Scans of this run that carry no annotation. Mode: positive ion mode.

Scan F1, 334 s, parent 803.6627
203.1425 3
204.1451 2
219.1736 100
220.1769 89
221.1803 27
730.4682 5
786.5302 37

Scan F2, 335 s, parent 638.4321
88.1142 25
223.0614 1
271.2058 1
279.1150 1
335.1766 3
453.1212 3
509.1852 9
565.2471 6
621.3109 37
638.4326 100

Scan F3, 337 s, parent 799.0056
86.0982 4
149.0233 8
184.0732 100
391.2817 22
739.4877 12
780.5621 24

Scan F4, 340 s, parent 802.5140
203.1431 3
219.1744 100
220.1779 55
619.4692 3
729.4645 4
743.4629 3
785.5297 29

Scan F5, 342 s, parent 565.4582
59.0630 21
137.0962 2
165.0894 1
177.0910 4
331.2691 1
359.2898 1
429.3680 27
475.4006 1
489.3925 55
505.4445 6
548.3383 4
550.4057 2
550.4412 1
565.4559 100

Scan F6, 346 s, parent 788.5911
184.0731 14
730.5369 100
770.6041 3
788.5869 27

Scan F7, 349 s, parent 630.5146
100.1156 5
111.1201 3
273.1852 2
291.2005 7
344.3159 3
345.2016 7
475.4890 10
493.5009 13
521.5067 6
531.4101 100
577.5093 8
595.4867 5
595.5289 6
613.3917 2
613.4589 3
613.5430 18
630.5161 100

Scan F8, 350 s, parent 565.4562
59.0634 23
120.9967 9
121.9956 2
139.0739 2
177.0899 3
193.0109 1
194.0164 4
284.1256 2
286.1345 3
289.1861 3
290.1798 2
361.2092 2
362.2169 3
380.2165 3
429.3676 17
445.3836 2
489.3947 43
505.4347 6
547.4513 5
548.4077 28
550.4192 14
565.4551 100

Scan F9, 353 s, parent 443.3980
59.0627 29
85.0675 39
101.1025 6
159.1189 4
179.1018 8
265.2468 13
267.2642 13
275.1143 13
339.3175 9
369.3395 93
385.3598 3
387.3499 38
425.3863 22
443.4035 100

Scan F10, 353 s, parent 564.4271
71.0852 2
102.1319 1
102.9847 4
120.9962 22
167.1786 6
193.0143 8
193.0237 5
289.1804 16
319.1848 2
379.2101 9
445.3618 10
529.4139 13
547.3567 11
547.3915 42
547.4213 31
549.4307 3
564.4328 100

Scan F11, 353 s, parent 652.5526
135.1202 3
149.1349 4
261.2231 10
335.2552 18
337.2815 3
339.2889 34
525.4706 2
594.4813 17
599.4998 37
617.5117 100
635.4891 5
652.5439 20

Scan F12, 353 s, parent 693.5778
59.0637 9
184.0733 30
185.0759 7
329.9557 2
356.9832 2
429.3794 2
596.2396 2
693.5756 100

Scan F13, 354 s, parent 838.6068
184.0730 14
780.5519 100
820.6219 5
838.6105 28

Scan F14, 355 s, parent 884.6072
184.0745 11
304.0255 6
544.3328 12
603.5337 2
619.4603 12
720.4168 5
721.4401 2
725.5458 1
726.5670 8
743.4635 12
765.4456 11
782.5677 4
802.4909 3
802.5164 6
802.5420 35
808.5753 35
824.5320 37
826.5857 30
826.6186 16
884.6100 100

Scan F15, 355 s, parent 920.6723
726.5651 7
778.5338 21
833.6049 21
844.6198 100
862.6295 14
903.6014 30

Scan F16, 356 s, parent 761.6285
184.0730 24
703.5738 100
761.6216 17

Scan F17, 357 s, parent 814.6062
184.0736 15
629.5359 2
631.4618 2
755.4636 4
756.5520 100
796.6162 8
814.6071 25

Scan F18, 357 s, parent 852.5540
184.0718 7
669.4788 13
792.5909 2
793.4786 14
794.5685 1
834.5952 23
849.8074 1
852.5558 100

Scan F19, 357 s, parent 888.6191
184.0727 17
546.5302 4
744.4420 2
744.4692 3
757.5394 2
757.5737 5
803.5355 10
803.5697 4
830.5673 100
870.6297 20
870.6706 3
888.6087 15

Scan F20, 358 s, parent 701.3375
184.0706 100
339.2913 12
666.5283 27

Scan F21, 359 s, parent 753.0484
184.0742 38
185.0735 2
542.4830 10
569.4654 2
619.4424 4
619.4698 3
666.4863 20
703.5685 57
704.5886 11
725.5542 100
726.5673 23
726.5942 5
743.4382 5
743.4701 15
753.0491 51

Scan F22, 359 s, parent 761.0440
184.0741 21
478.3287 5
524.3152 9
703.5736 100
761.0338 82

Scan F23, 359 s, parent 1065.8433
184.0742 15
542.4936 3
666.4798 16
703.5753 100
704.5759 11
725.5583 80
726.5577 6
1065.8376 33

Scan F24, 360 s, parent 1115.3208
542.4925 5
619.4618 3
666.4804 26
725.5558 100
726.5616 8
743.4598 2
802.5357 22
803.5455 3
1115.3269 57

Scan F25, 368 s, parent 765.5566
184.0735 39
185.0758 7
337.2740 5
580.5328 30
621.4869 4
623.5079 8
624.5040 77
667.4985 7
706.5190 6
706.5365 7
707.5403 100
725.5484 9
725.5712 6
726.5526 13
730.6269 5
731.5538 4
751.5615 5
752.5793 4
756.5399 8
756.5646 7
757.5402 7
757.5655 6

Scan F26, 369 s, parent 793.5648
146.9804 2
184.0730 31
185.0755 2
502.3289 2
604.5190 2
621.4813 11
706.5324 28
745.4789 12
781.5461 3
782.5690 84
783.5632 4
793.5571 100

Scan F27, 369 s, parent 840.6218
184.0733 11
782.5683 100
840.6215 20

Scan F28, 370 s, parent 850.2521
184.0714 1
221.0872 2
223.0610 2
266.9959 5
281.0524 8
297.0869 3
341.0157 10
355.0689 38
371.1006 30
389.1063 3
415.0312 2
429.0868 15
445.1216 16
463.1402 1
503.1033 4
519.1381 4
577.1311 2
782.5595 2
798.0242 1
799.1849 1
815.2095 14
850.2502 100

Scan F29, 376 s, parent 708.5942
125.0026 2
184.0728 65
185.0772 22
186.0782 14
187.0815 2
708.5962 100

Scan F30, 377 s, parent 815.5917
184.0737 21
806.5689 100
807.5723 95
808.5774 7

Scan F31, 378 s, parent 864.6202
184.0736 12
806.5689 100
864.6207 19

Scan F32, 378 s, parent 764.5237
184.0732 9
579.5349 22
623.5021 100
764.5312 80

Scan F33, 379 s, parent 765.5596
184.0732 8
579.5367 2
580.5369 21
623.5035 7
624.5062 100

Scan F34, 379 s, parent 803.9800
146.9801 2
184.0724 64
185.0754 6
313.2695 3
489.2290 2
621.4841 61
745.4772 64
782.5666 100
783.5732 91
784.5638 11
784.5914 14
785.5762 4
801.9952 3

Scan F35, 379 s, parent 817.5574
184.0726 41
185.0745 5
646.4924 3
758.5665 7
759.5707 100
769.4781 3
782.5486 5
782.5722 5
783.5630 8
783.5908 2
784.5754 7
785.6000 4
806.5476 7
807.5648 5
810.5758 2

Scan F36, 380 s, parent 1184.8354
184.0735 12
621.4896 10
622.4882 4
745.4654 11
746.4839 4
780.5594 5
782.5643 87
783.5708 40
784.5847 5
804.5507 100
805.5500 58
806.5359 2
806.5707 18
807.5612 3
828.5645 7
829.5455 3
1184.8387 51

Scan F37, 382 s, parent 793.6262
184.0730 100
185.0760 13
621.4867 11
622.4806 5
650.5028 3
650.5352 4
651.5225 5
652.5325 21
745.4792 13
758.5692 12
759.5798 8
760.5726 10
761.5815 5
769.4684 3
780.5365 8
780.5583 3
781.5353 4
782.5669 61
783.5616 15
784.5837 4

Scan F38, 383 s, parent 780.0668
184.0735 64
185.0771 7
575.5054 6
597.4830 22
721.4739 29
758.5672 69
759.5704 100
760.5732 49
761.5878 6

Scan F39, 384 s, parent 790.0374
184.0725 6
478.3242 2
502.3304 2
526.3223 2
605.5541 5
649.5162 100
790.0415 26

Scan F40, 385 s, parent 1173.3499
184.0724 15
597.4835 5
721.4586 5
758.5701 71
759.5472 8
759.5695 13
760.5479 6
771.4968 12
780.5507 100
781.5629 27
782.5585 36
783.5912 6
804.5541 18
805.5482 19
806.5641 13
807.5678 5
808.5732 27
808.6084 5
828.5560 13
829.5549 5
830.5571 62
1173.3488 32

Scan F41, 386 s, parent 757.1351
124.9986 5
146.9780 4
184.0735 100
185.0716 4
696.4895 3

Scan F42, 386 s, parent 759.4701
86.0979 4
125.0003 9
184.0727 100
185.0754 42
496.3376 2
497.3418 2
757.1411 8

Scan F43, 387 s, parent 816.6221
184.0730 16
758.5690 100
816.6131 24

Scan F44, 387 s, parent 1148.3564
184.0727 5
597.4877 4
721.4775 8
758.5707 63
759.5781 5
780.5485 100
781.5558 9
1148.3405 23

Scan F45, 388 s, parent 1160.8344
184.0744 15
597.4891 7
621.4899 6
721.4642 8
745.4789 8
746.4832 4
758.5658 79
759.5731 36
760.5765 4
772.5891 4
780.5544 100
781.5186 4
781.5560 75
782.5638 53
783.5751 16
804.5576 51
805.5279 6
805.5605 18
805.5955 4
806.5690 13
808.5710 6
1160.8348 76

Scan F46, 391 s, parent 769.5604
184.0728 29
575.5025 2
580.5381 4
597.4828 12
626.5186 3
627.5259 3
628.5303 15
721.4792 17
758.5684 100
759.5739 7
760.5787 3
761.5775 2
769.5706 86

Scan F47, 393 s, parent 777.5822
146.9823 3
184.0684 28
355.0801 2
478.2462 9
478.3283 24
490.2972 5
502.3242 51
575.5085 4
636.5320 22
719.5808 3
719.6092 6
737.4205 3
758.5173 15
758.5684 100
758.6223 6
769.5521 18
770.5137 15
777.5897 69

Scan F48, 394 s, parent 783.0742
124.9995 3
184.0732 100
185.0757 5
758.5649 8
759.5716 6
780.5489 7
781.5536 6
783.0640 3

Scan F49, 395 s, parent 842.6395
184.0735 13
784.5831 100
842.6346 26

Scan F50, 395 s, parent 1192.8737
184.0739 13
758.5670 53
759.5714 37
780.5398 3
782.5629 14
783.5679 14
784.5820 100
785.5867 31
786.5727 3
807.5716 3
808.5867 61
809.5867 31
818.5633 2
1175.8652 3

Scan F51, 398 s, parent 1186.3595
184.0723 19
721.4676 10
721.5043 10
746.5851 7
747.4836 9
748.4997 7
758.5657 42
758.5939 6
759.5493 8
780.5562 68
781.5637 8
782.5692 15
784.5869 79
785.5881 16
792.5974 7
796.6005 15
804.5480 11
806.5695 90
807.5622 27
808.5871 40
830.5721 37
1186.3512 100

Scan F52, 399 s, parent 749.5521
184.0728 11
185.0762 4
186.0760 3
266.2823 5
280.2680 4
364.2601 45
365.2639 31
385.2728 73
386.2762 100
508.2855 5
509.2844 5
608.5134 40
731.5163 6
747.1153 2

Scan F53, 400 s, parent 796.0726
184.0728 100
185.0777 2
623.5023 12
624.5038 9
747.4915 12
748.4949 9
766.5683 3
784.5837 64
785.5872 57
786.5935 3
796.0719 15

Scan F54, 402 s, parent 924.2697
207.0356 1
221.0858 2
223.0634 2
266.9990 3
281.0505 7
297.0843 2
341.0165 9
355.0711 24
371.1008 26
415.0329 1
429.0882 22
445.1187 15
503.1077 3
519.1364 3
577.1010 1
577.1311 1
651.1534 2
784.6082 1
873.2082 2
889.2294 12
921.2858 2
924.2687 100

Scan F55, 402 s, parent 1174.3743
184.0723 17
731.6043 7
747.4744 5
753.5609 12
753.6028 7
754.5899 5
755.5933 5
756.5836 4
758.5456 16
758.5749 32
759.5691 5
772.5782 20
780.5534 43
781.5723 9
784.5826 100
785.5833 14
786.5901 5
806.5647 81
806.5934 18
807.5726 11
809.5644 8
1174.3695 91

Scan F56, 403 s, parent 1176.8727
184.0723 8
758.5547 4
758.5736 5
759.5891 2
766.5867 2
767.5864 2
772.5806 2
781.5639 3
784.5829 100
785.5869 47
786.5977 4
796.6092 2
807.5698 2
808.6118 2
810.5874 5
810.6277 2
1176.8708 2

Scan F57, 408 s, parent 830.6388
184.0722 14
647.5002 11
743.5751 8
771.4894 13
772.5812 100

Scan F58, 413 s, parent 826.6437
184.0721 19
766.5965 3
768.5905 100
808.5905 3

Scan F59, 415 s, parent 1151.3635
184.0735 8
599.5012 3
723.4869 10
745.5962 2
760.5807 88
761.5648 2
761.5908 7
782.5651 100
783.5728 7
783.5984 2
1151.3571 36

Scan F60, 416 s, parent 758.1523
184.0731 100
185.0778 3

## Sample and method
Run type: pooled QC
Method: positive mode
Project: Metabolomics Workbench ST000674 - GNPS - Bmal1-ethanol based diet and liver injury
